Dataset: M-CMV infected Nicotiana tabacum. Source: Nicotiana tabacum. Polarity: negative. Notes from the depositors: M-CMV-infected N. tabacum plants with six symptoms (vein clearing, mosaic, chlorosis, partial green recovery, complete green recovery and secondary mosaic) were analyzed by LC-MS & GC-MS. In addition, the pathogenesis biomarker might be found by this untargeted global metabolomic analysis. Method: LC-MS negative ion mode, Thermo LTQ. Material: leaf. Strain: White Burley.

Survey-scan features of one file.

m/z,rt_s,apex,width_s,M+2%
437.5,346,4.0e3,5,-
677.6,346,2.9e3,2,-
676.7,346,2.8e3,3,-
626.7,346,2.3e3,3,-
504.6,346,1.9e3,2,-
856.9,346,6.6e3,7,-
416.5,346,5.5e3,2,-
858.5,346,4.3e3,4,-
965.7,346,3.9e3,3,-
389.6,346,3.1e3,2,-
704.6,346,3.0e3,3,-
690.3,346,2.6e3,3,-
443.5,346,2.2e3,4,-
877.8,347,6.0e3,2,-
714.5,347,4.0e3,4,-
981.8,347,2.2e3,4,-
814.7,347,2.2e3,3,-
421.5,347,2.2e3,20,-
998.2,347,1.6e3,3,-
730.7,347,1.3e3,3,-
505.7,347,4.2e3,4,-
711.7,347,3.7e3,1,-
691.4,347,3.3e3,5,-
200.2,347,2.5e3,4,-
904.5,347,1.5e3,9,-
670.7,347,1.5e3,5,-
495.5,348,3.4e3,3,-
393.9,348,3.2e3,4,-
733.8,348,2.8e3,2,-
859.7,348,2.8e3,10,-
545.5,348,2.7e3,4,-
734.7,348,2.7e3,4,-
553.5,348,2.6e3,7,-
959.8,348,2.2e3,5,-
259.4,348,4.5e3,2,-
253.4,348,4.3e3,22,-
602.5,348,3.5e3,4,-
757.6,348,2.7e3,4,-
753.5,348,2.4e3,6,-
918.9,348,2.3e3,3,-
